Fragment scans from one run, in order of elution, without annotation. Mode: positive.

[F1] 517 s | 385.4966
367.236;100
339.153;50
349.206;37
292.966;34
321.263;28
369.098;26
337.236;25
340.307;22
271.148;19
231.133;18
191.099;16
311.229;16
198.995;16
215.121;16
189.074;15
329.135;15
368.323;15
366.060;15

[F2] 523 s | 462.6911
444.251;100
445.217;38
426.230;24
427.236;9
446.253;9
398.239;6
428.239;4
399.273;3

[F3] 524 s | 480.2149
460.253;100
442.239;41
461.196;38
443.237;13
462.223;13
424.214;12
414.248;8
425.247;6
376.239;6
444.259;4
396.238;4
394.197;4
432.214;4
463.184;4
397.272;3
416.260;3
278.153;3

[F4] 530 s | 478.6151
460.219;100
442.206;47
461.224;31
443.205;13
396.221;11
424.200;8
394.155;7
376.139;6
414.159;6
462.283;6
240.070;6
425.224;4
415.248;4
280.122;3
278.165;3
223.175;3

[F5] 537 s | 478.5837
460.225;100
442.185;35
461.193;29
462.233;19
443.241;18
414.237;14
424.210;12
459.255;10
444.254;8
396.223;7
425.235;5
415.224;5
417.190;4
240.134;3
268.161;3
376.195;3

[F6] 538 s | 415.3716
119.079;100
295.083;29
397.145;16
120.111;12
133.030;12
277.062;6
279.136;6
398.204;5
247.039;5
117.051;5
276.853;4
127.029;4
369.038;4
294.704;4
396.082;3

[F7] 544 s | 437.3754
303.094;100
419.257;48
291.236;30
418.245;29
349.224;28
304.094;19
401.199;17
315.239;14
417.248;13
393.183;10
420.139;10
383.118;9
407.108;9
287.153;9
402.179;8
377.121;8
421.401;8
379.200;8

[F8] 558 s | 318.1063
300.281;100
216.894;63
282.250;36
280.289;35
205.032;35
298.131;30
270.307;22
299.150;21
281.242;14
123.136;14
155.998;14
261.149;14
271.991;13
299.952;13
273.178;13
262.154;13
266.178;11
191.096;10

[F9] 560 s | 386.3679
367.178;100
368.128;30
268.256;28
349.177;27
231.107;22
263.092;21
366.218;21
267.235;20
324.308;19
249.014;19
342.341;16
325.142;14
321.166;13
285.170;13
329.016;13
270.992;13
269.213;13
341.926;12

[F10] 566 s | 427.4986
367.217;100
349.225;41
368.188;25
409.218;14
350.189;12
385.228;6
369.262;3

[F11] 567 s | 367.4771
349.207;100
350.221;24
339.236;17
213.122;16
321.149;13
255.039;7
340.263;7
215.171;7
291.148;6
159.082;6
229.130;6
322.288;6
161.069;6
331.253;6
267.210;5
252.956;5
217.169;5
175.182;5

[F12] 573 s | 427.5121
367.256;100
349.220;39
368.229;29
409.221;19
410.220;8
385.200;6
350.206;6

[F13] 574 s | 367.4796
349.215;100
321.230;19
309.142;13
293.226;11
325.235;10
335.140;10
348.163;8
326.047;8
339.240;8
283.103;7
213.027;7
201.172;7
215.174;7
347.726;7
257.235;7
171.136;7
319.184;7
181.064;6

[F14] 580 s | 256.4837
237.217;100
213.116;90
214.144;73
177.134;59
232.925;56
129.115;56
167.201;38
109.053;35
219.213;27
238.178;27
137.046;23
199.117;23
203.959;21
181.084;19
172.178;19
169.082;18
158.179;16
239.084;15

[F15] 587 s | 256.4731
130.174;100
233.973;90
237.242;89
219.124;80
244.277;77
212.242;72
213.108;69
125.017;65
231.772;58
233.762;58
212.876;55
184.072;54
214.074;52
240.147;52
158.926;50
203.179;47
149.116;46

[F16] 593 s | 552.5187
430.209;100
431.283;25
535.245;19
412.262;5
536.226;5
517.288;5
395.179;5
534.230;4
505.247;4

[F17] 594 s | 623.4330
495.225;100
569.183;91
551.149;85
423.149;69
477.261;58
369.132;57
586.171;48
604.164;45
605.995;40
605.241;37
604.867;33
604.325;32
563.922;31
607.195;30
370.041;30
474.411;29
502.158;28
577.156;24

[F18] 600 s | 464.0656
446.262;100
428.263;40
447.256;29
400.249;17
429.275;17
444.240;7
266.142;7
401.264;6
306.132;6
305.106;5

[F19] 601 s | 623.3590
349.128;100
469.141;67
419.163;61
621.379;41
299.161;18
605.188;11
468.125;10
263.000;9
604.110;7
192.917;5
348.141;5
312.976;4
213.066;3
604.933;3

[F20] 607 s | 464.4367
446.251;100
447.232;31
428.235;25
429.218;10
403.255;8
448.272;4
404.255;3

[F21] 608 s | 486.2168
312.153;100
468.237;77
395.193;60
377.192;52
467.242;44
453.226;26
317.169;25
313.222;21
396.149;20
378.183;19
469.060;15
453.478;14
444.053;12
314.126;12
211.178;10
469.217;10
408.241;9
398.232;9

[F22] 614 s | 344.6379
120.089;100
300.324;87
102.088;44
301.345;26
245.033;15
280.089;7
269.334;6
284.227;6
298.286;5
268.288;5
316.202;5
195.022;4
324.836;4
201.116;4
319.744;4
285.959;4
121.133;4
303.178;4

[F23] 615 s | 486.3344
468.206;100
467.289;67
469.169;49
317.201;47
456.180;43
415.232;37
404.190;36
466.261;35
313.301;31
400.276;28
387.067;23
312.194;20
403.152;18
357.828;16
237.134;15
457.186;15
455.361;15
252.012;15

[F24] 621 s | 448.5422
430.233;100
360.185;47
412.249;40
431.236;24
361.165;12
413.243;11
257.141;4
322.140;4
318.191;3

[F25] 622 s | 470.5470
452.322;100
453.308;37
379.181;31
364.152;14
301.205;11
380.176;10
454.290;10
378.146;9
434.273;7
365.130;5
350.193;5
283.165;5
216.061;4
351.266;4
451.284;4
310.086;4
259.187;3
273.146;3

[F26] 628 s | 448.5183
430.264;100
431.249;32
412.243;18
360.151;14
413.228;6
361.159;4
402.240;3

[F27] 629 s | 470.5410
452.236;100
453.235;43
379.220;18
364.168;12
454.260;10
450.290;9
428.116;9
378.113;9
451.228;9
348.168;6
349.071;6
380.186;5
423.257;5
446.153;5
368.012;4
425.109;4
434.330;4
318.160;4

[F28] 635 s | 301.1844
281.033;100
244.980;91
283.185;37
180.199;32
263.126;28
197.147;27
282.048;26
256.272;24
293.959;22
218.854;22
111.021;21
179.916;21
182.053;13
171.118;12
193.053;11
274.054;10
142.991;10
146.991;8

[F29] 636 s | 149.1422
130.959;100
128.928;42

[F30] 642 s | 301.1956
281.056;100
282.264;22
245.020;15
280.299;8
283.224;8
181.146;6
165.866;6
270.207;5
183.043;5
179.933;4
123.153;4
282.983;4
267.126;3
220.166;3
289.211;3
199.896;3

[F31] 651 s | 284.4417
169.116;100
247.140;89
248.248;84
182.022;83
267.120;82
219.744;78
257.048;74
247.304;63
183.959;54
265.216;53

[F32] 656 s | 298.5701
280.062;100
279.071;28
279.693;19
179.947;17
250.962;11
183.119;10
281.086;9
130.897;8
180.157;8
277.053;8
262.176;6
180.959;5
207.147;5
137.081;4

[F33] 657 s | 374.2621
356.170;100
357.195;31
346.217;28
175.119;21
200.049;7
347.205;6
177.122;5
184.135;4
170.029;4
144.026;3

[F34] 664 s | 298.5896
280.104;100
180.054;34
279.259;16
269.053;15
279.006;15
280.803;10
185.022;10
281.090;8
228.053;8
215.177;5
268.334;4
153.113;4

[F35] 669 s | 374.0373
356.165;100
120.127;58
328.322;54
346.202;33
249.109;24
357.197;13
329.397;11
175.083;10
354.317;9
200.076;7
121.099;7
251.174;7
119.103;7
184.087;6
347.205;5
355.368;4
330.365;4
213.157;4

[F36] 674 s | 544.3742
377.311;100
378.294;31
393.294;17
411.300;14
175.089;7
269.190;5
394.306;4
526.238;4
173.082;3

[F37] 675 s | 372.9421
353.257;100
120.102;95
356.171;67
328.270;38
354.297;37
355.195;34
268.173;31
346.266;31
259.057;28
344.086;27
175.068;22
177.100;21
314.213;21
329.045;20
349.805;17
282.264;14
329.833;13
184.036;13

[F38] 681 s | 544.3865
377.276;100
411.329;26
378.336;23
393.294;21
528.142;16
382.416;13
527.249;12
283.294;10
525.123;10
269.185;9
175.036;9
510.272;9
526.127;8
463.225;8
500.146;7
487.399;7
250.981;7
394.366;7

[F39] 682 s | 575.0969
455.340;100
541.337;95
557.376;45
411.324;41
405.231;38
558.150;30
495.249;28
555.360;24
551.224;24
445.184;23
556.055;23
515.220;23
393.331;23
556.467;22
544.275;22
527.151;18
564.428;17
436.803;16

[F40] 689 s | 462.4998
307.295;100
444.220;87
445.220;22
308.330;22
266.120;18
416.247;15
398.228;15
426.206;15
427.224;7
446.236;6
254.127;6
267.157;5
309.337;5
174.044;5
417.298;5
264.042;4
249.082;4
346.168;4

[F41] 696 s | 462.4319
155.164;100
308.302;64
307.286;59
444.226;22
446.215;21
445.217;12
309.246;11
156.193;9
443.255;8
337.234;7
426.157;4
454.139;4

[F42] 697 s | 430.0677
412.232;100
200.063;40
413.241;34
215.173;22
239.171;22
311.301;15
257.152;14
172.068;11
334.119;8
216.099;7
229.189;7
342.154;6
336.152;6
316.161;6
213.129;6
173.125;6
231.219;5
318.162;5

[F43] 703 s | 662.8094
549.263;100
336.137;91
449.217;31
550.270;23
337.139;19
354.157;12
218.076;11
551.268;7
450.165;5
607.421;4

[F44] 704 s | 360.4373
268.282;100
269.275;16
340.328;16
341.190;8
342.223;6
282.123;5
336.180;4
331.680;4
322.319;4
333.243;3
341.418;3

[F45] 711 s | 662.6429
336.170;100
549.242;79
551.304;48
550.253;36
449.241;33
607.291;29
337.026;20
521.321;19
495.088;18
481.236;17
643.431;17
495.279;13
645.293;12
218.088;12
644.306;12
644.985;11
645.544;11
496.236;10

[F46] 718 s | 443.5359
311.328;100
424.327;44
425.266;42
428.988;30
426.268;25
261.127;23
312.244;16
427.154;15
385.166;14
301.120;9
393.668;9
409.338;8
371.149;8
358.904;7
369.205;7
435.272;6
351.165;6
325.306;6

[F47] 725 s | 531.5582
470.233;100
433.111;44
454.166;40
469.198;37
513.370;33
291.119;31
349.076;30
486.291;29
379.204;25
485.165;20
497.042;19
494.580;17
471.174;16
273.051;16
489.183;16
460.360;16
228.200;15
513.021;15

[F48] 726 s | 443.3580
425.281;100
423.305;83
407.261;62
261.108;35
424.218;33
426.297;23
382.142;18
408.260;17
424.380;17
383.180;16
303.251;14
299.193;13
309.310;13
186.135;12
373.264;12
421.515;12
413.263;12
359.059;12

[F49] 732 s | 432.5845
414.288;100
362.200;44
415.269;33
332.222;15
363.169;12
344.178;10
241.206;9
217.198;7
172.095;7
200.046;6
333.197;5
310.190;5
324.130;5
320.142;4
345.246;3

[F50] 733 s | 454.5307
363.204;100
348.143;47
362.171;27
364.214;19
349.119;13
186.045;10
294.123;10
172.989;9
334.170;7
171.996;7
278.118;6
256.117;6
266.097;5
306.092;5
320.181;5
335.205;4
265.062;4
281.130;4

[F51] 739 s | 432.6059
414.256;100
362.164;37
415.227;27
332.210;15
344.174;10
241.172;10
363.165;9
200.044;9
172.094;7
324.119;5
416.251;5
217.070;4
310.149;3
333.199;3
318.156;3
320.280;3

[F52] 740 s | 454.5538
363.161;100
348.150;67
364.174;28
362.106;15
279.096;14
280.054;8
253.046;8
254.147;8
266.014;8
306.147;8
146.976;8
243.033;6
226.105;6
173.141;6
171.968;6
308.052;6
426.287;6
282.149;6

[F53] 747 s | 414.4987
344.196;100
332.187;80
172.048;59
241.165;35
320.201;17
318.202;15
358.159;11
396.370;11
394.429;9
345.247;9
395.357;8
333.156;8
304.195;7
144.079;7
386.193;6
295.212;6
397.235;5
306.051;5

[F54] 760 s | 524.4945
313.253;100
359.183;56
360.168;29
359.672;21
314.286;13
360.725;12
358.192;12
358.694;8
331.183;8
479.268;6
481.264;5
461.221;5
331.925;4
361.215;4
240.115;3
421.259;3

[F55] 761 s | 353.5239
336.117;100
331.084;62
318.053;53
319.178;48
145.110;42
333.123;33
334.059;33
267.178;28
211.990;24
230.772;17
307.084;16
284.837;16
280.272;15
185.113;14
237.928;14
238.121;11
170.112;10
268.210;8

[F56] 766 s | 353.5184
334.107;100
336.149;53
342.724;49
296.114;39
202.835;38
311.159;33
306.241;27

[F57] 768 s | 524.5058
359.168;100
313.315;93
327.184;67
507.381;44
479.297;33
508.286;30
506.365;28
360.239;27
489.148;27
359.718;26
463.252;25
477.205;20
508.549;19
483.060;19
505.354;17
433.258;16
487.081;16
507.115;16

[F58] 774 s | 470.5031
426.240;100
427.385;67
451.236;62
379.200;54
378.177;34
428.178;34
453.984;22
425.272;20
452.217;19
454.441;19
368.200;18
409.291;18
207.209;16
351.373;16
430.141;16
433.295;16
227.142;15
380.182;15

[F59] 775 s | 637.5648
357.231;100
617.490;67
359.249;65
618.416;65
619.377;41
621.474;24
607.289;20
358.194;19
335.220;19
337.287;18
351.276;18
634.960;17
301.190;16
339.053;16
600.509;15
620.444;15
491.165;14
553.297;13

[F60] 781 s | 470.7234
453.283;100
426.255;65
214.172;53
391.285;52
451.117;40
439.245;40
301.224;37
425.371;33
339.142;32
379.377;30
454.088;29
257.303;28
409.305;28
280.116;27
452.305;24
212.087;23
430.142;23
411.269;23

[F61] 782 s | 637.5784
618.492;100
617.548;64
357.213;44
359.271;38
620.363;31
619.336;26
617.282;24
601.531;22
592.290;21
635.538;20
303.195;20
589.287;20
301.164;19
602.536;16
339.196;15
577.295;15
360.275;15
439.496;14

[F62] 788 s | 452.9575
312.372;100
313.336;25

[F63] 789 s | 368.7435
339.085;100
351.215;83
311.241;62
107.114;56
347.272;37
229.147;34
345.932;32
352.345;28
224.022;25
334.241;25
228.147;23
350.084;22
350.371;21
344.147;20
313.272;16
207.116;15
333.240;14
175.178;13

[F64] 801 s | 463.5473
355.194;100
356.184;15
445.226;13
395.231;9
403.255;7
447.481;6
446.234;6
444.281;5
437.304;5
263.178;5
391.226;5
419.317;4
149.084;4
240.169;4
357.114;4
394.741;3
418.914;3

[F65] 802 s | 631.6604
319.182;100
375.199;76
613.381;18
376.266;13
612.260;13
320.281;12
612.518;10
614.370;7
615.564;6
377.285;6
492.318;6
339.276;5
494.282;5
277.179;5
596.812;5
597.370;5
335.161;5
614.546;4

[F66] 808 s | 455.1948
313.365;100
411.183;55
312.355;49
437.348;20
363.183;16
435.180;12
412.103;10
435.528;10
436.282;9
395.373;9
323.246;8
438.677;8
393.195;7
173.176;7
348.159;6
423.273;6
413.135;6
369.064;6

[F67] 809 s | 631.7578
319.196;100
375.221;92
320.219;22
614.449;21
376.207;18
612.493;14
613.437;13
597.354;7
441.401;6
317.120;6
367.213;5
474.181;5
362.240;5
463.137;5
503.169;5
615.329;4
321.259;4
588.473;4

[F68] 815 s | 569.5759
388.219;100
388.710;58
371.145;50
389.204;48
551.262;46
287.150;37
553.301;35
552.226;35
327.169;29
477.222;29
475.188;28
387.668;25
235.102;24
550.406;24
539.420;21
535.301;18
476.136;16
550.181;15

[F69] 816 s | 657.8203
319.200;100
375.208;75
320.171;18
638.413;14
637.471;12
640.455;11
377.216;11
321.283;10
376.225;8
623.347;6
639.138;6
401.230;6
638.652;6
640.156;6
317.260;6
511.205;5
485.312;5
655.864;5

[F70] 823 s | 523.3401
463.287;100
504.386;38
464.304;32
266.166;29
503.301;27
505.382;24
403.224;22
488.172;21
365.174;20
196.985;19
465.304;18
507.227;17
423.329;13
485.370;13
300.215;12
506.298;12
267.197;12
504.033;11

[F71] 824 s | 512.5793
256.251;100
283.288;53
437.203;34
435.204;27
495.344;22
338.129;21
436.246;19
493.312;18
284.310;16
311.236;16
476.158;15
228.138;14
257.270;13
438.211;12
389.222;11
327.206;11
295.284;11
339.154;11

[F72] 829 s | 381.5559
171.147;100
340.053;80
339.148;56
208.960;50
347.115;41
360.772;34
175.053;33
288.991;30
210.053;30
142.084;23
247.272;22
363.085;21
336.053;21
203.021;12
312.862;7
236.986;5

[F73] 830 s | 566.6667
387.251;100
341.300;85
388.230;49
387.737;46
388.686;19
342.262;16
359.225;11
385.717;11
507.212;10
386.195;9
360.346;7
386.781;5
389.173;4
433.271;4
417.184;4
415.185;4

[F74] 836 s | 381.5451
363.125;100
135.043;95
353.943;78
291.053;69
282.218;68
296.352;58
336.399;55
339.081;54
294.178;54
351.364;50
200.081;50
262.088;47
365.264;45
338.709;43
363.317;43
247.006;41
151.115;39
157.044;39

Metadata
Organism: Fungi
Acquired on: amaZon X
Preparation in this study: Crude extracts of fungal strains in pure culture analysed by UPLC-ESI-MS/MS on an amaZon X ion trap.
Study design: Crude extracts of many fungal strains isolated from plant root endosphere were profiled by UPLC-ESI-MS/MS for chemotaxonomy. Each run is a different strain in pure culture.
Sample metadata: material: crude extract of pure fungal culture; setting: root endosphere isolate; method: UPLC-ESI-MS/MS, amaZon X
Study: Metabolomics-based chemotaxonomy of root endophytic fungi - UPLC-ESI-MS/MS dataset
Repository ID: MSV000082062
